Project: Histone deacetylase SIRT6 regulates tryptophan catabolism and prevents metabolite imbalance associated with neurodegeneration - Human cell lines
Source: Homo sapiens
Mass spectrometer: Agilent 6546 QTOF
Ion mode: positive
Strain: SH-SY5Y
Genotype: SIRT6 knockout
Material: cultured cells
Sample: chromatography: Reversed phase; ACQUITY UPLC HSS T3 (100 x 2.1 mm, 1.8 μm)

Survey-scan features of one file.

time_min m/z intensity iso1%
3.18 331.037 5.5e5 12
3.18 140.068 4.1e5 7
3.18 206.055 2.1e5 6
3.18 692.955 1.6e5 26
3.18 463.079 1.6e5 19
3.18 353.019 1.6e5 11
3.28 122.081 1.8e5 6
3.30 64.016 4.1e6 3
3.30 99.044 4.0e5 6
3.30 139.036 2.9e5 7
3.30 508.002 2.9e5 -
3.33 240.101 2.1e5 17
3.39 260.160 2.3e5 14
3.41 331.165 4.8e6 22
3.41 204.042 7.8e5 11
3.41 210.050 7.7e5 11
3.41 103.054 4.1e5 9
3.41 584.171 2.9e5 29
3.41 562.189 2.7e5 31
3.41 397.110 2.3e5 24
3.41 267.108 2.3e5 13
3.43 166.089 3.8e7 -
3.43 167.090 2.1e7 8
3.43 120.081 1.2e7 9
3.43 188.068 4.2e6 11
3.43 149.060 5.9e5 -
3.43 131.049 5.7e5 10
3.43 353.146 5.4e5 20
3.43 360.201 4.4e5 20
3.43 673.081 3.1e5 25
3.43 107.049 2.9e5 9
3.43 217.104 2.8e5 10
3.53 265.154 2.5e6 18
3.56 122.058 7.7e6 5
3.56 100.076 6.4e6 6
3.56 221.126 6.1e5 12
3.56 199.144 4.7e5 12
3.58 237.087 9.0e5 13
3.62 209.092 6.9e5 12
3.64 221.092 1.6e5 16
3.68 182.080 1.6e5 9
3.70 311.123 3.2e5 19
3.76 220.119 2.6e7 15
3.76 461.212 2.1e7 24
3.76 242.101 1.9e7 10
3.76 258.073 1.6e6 10
3.76 483.192 1.4e6 22
3.76 157.083 5.4e5 8
3.76 359.178 3.5e5 17
3.76 724.283 2.3e5 33
3.76 702.301 2.2e5 30
3.76 462.262 1.9e5 -
3.76 477.181 1.6e5 24
3.76 505.173 1.6e5 23
3.76 749.094 1.5e5 25
3.76 385.196 1.5e5 24
3.76 376.193 1.5e5 19
3.76 499.165 1.5e5 25
3.81 264.081 2.9e5 13
3.95 261.144 3.8e5 14
4.01 247.128 2.4e5 13
4.04 260.160 1.7e5 15
4.08 508.002 3.5e5 -
4.20 115.086 7.5e5 7
4.20 516.228 3.0e5 51
4.20 527.219 3.0e5 49
4.20 137.068 2.4e5 6
4.24 553.206 2.2e5 54
4.33 157.083 1.8e6 8
4.33 59.049 1.5e5 3
4.37 189.123 6.5e5 9
4.39 146.117 1.0e6 8
4.41 234.079 1.5e5 10
4.47 231.170 1.6e5 -
4.52 232.154 4.6e6 14
4.64 247.128 7.8e5 13
4.68 261.144 6.7e5 14
4.91 232.155 2.1e7 14
4.91 254.136 2.2e5 15
5.14 146.117 1.5e5 -
5.23 261.131 2.2e6 12
5.23 239.148 2.8e5 12
5.31 249.157 2.4e6 15
5.31 227.175 1.9e6 15
5.31 475.325 1.3e6 28
5.31 265.131 1.9e5 16
5.35 157.083 4.5e5 7
5.39 229.154 2.5e5 14
5.58 122.081 2.7e5 5
5.77 276.180 1.6e5 18
5.87 298.096 2.8e6 14
6.02 261.144 1.7e6 13
6.19 335.105 5.9e5 19
6.21 307.064 1.6e5 14
6.21 601.333 1.5e5 34
6.29 223.107 4.0e5 13
6.33 199.057 4.7e5 9
6.33 159.065 4.0e5 8
6.40 276.180 2.0e5 17
6.44 409.188 1.4e7 23
6.44 431.168 2.0e5 30
6.44 712.091 1.8e5 28
6.46 205.100 3.8e7 -
6.46 206.101 1.4e7 8
6.46 188.071 1.2e7 12
6.46 159.091 3.0e5 -
6.46 231.170 2.5e5 16
6.46 132.080 1.5e5 10
6.50 227.079 7.5e5 -
6.50 243.053 1.8e5 17
6.52 318.181 2.6e6 22
6.52 261.144 1.9e6 14
6.52 197.128 2.8e5 12
6.54 114.092 3.7e7 12
6.54 227.176 2.1e7 15
6.54 136.074 1.9e7 7
6.54 249.157 4.2e6 15
6.54 152.047 3.5e5 7
6.54 177.099 1.5e5 9
6.58 281.112 2.1e5 17
6.65 295.128 1.5e5 20
6.67 305.156 1.4e6 14
6.67 300.201 2.6e5 14
6.67 283.174 1.6e5 -
6.71 192.069 4.1e6 8
6.71 214.051 3.3e6 9
6.71 405.112 6.8e5 17
6.71 174.058 3.9e5 9
6.71 230.024 2.9e5 9
6.71 144.065 2.6e5 8
6.73 786.163 1.1e6 34
6.73 348.070 7.0e5 14
6.73 439.100 6.6e5 20
6.73 381.526 3.4e5 59
6.73 808.145 3.2e5 34
6.73 571.786 2.3e5 59
6.73 413.140 1.7e5 -
6.81 709.648 2.1e6 36
6.81 168.174 8.2e5 13
6.81 244.154 5.0e5 16
6.83 709.936 7.4e6 2
6.83 828.091 7.4e6 5
6.83 710.079 7.2e6 1
6.83 828.425 5.3e6 2
6.83 710.222 5.3e6 1
6.83 709.792 5.2e6 7
6.83 827.923 5.2e6 139
6.83 710.364 3.5e6 -
6.83 993.706 2.8e6 7
6.83 993.506 2.7e6 13
6.83 993.906 2.1e6 3
6.83 993.305 2.1e6 34
6.83 827.755 2.0e6 -
6.83 621.319 2.0e6 -
6.83 828.757 1.9e6 -
6.83 710.507 1.9e6 -
6.83 621.444 1.9e6 -
6.83 621.569 1.5e6 -
6.83 621.193 1.4e6 52
6.83 994.106 1.3e6 2
6.83 993.104 8.1e5 -
6.83 442.146 6.0e5 23
6.83 621.068 5.6e5 22
6.83 621.819 4.9e5 -
6.83 221.577 4.0e5 26
6.83 831.751 3.5e5 54
6.83 997.900 3.4e5 15
6.83 998.101 3.3e5 -
6.83 998.301 2.7e5 -
6.83 832.085 2.6e5 -
6.83 831.584 2.6e5 131
6.83 621.944 2.6e5 -
6.83 997.700 2.5e5 43
6.83 901.611 2.2e5 89
6.83 998.501 1.8e5 -
6.83 901.444 1.5e5 162
6.92 706.084 6.7e6 2
6.92 706.227 6.6e6 1
6.92 823.596 5.9e6 74
6.92 706.370 4.9e6 1
6.92 705.940 4.8e6 7
6.92 823.429 4.3e6 133
6.92 706.512 3.1e6 -
6.92 988.113 2.3e6 14
6.92 988.313 2.3e6 6
6.92 617.948 2.2e6 -
6.92 618.074 2.2e6 -
6.92 705.796 1.9e6 38
6.92 988.513 1.8e6 3
6.92 706.655 1.8e6 -
6.92 987.912 1.7e6 34
6.92 823.261 1.7e6 -
6.92 618.199 1.6e6 -
6.92 617.823 1.6e6 50
6.92 988.714 1.2e6 2
6.92 987.711 6.9e5 -
6.92 617.697 6.1e5 21
6.92 618.449 5.3e5 -
6.92 992.508 3.1e5 -
6.92 992.708 3.0e5 -
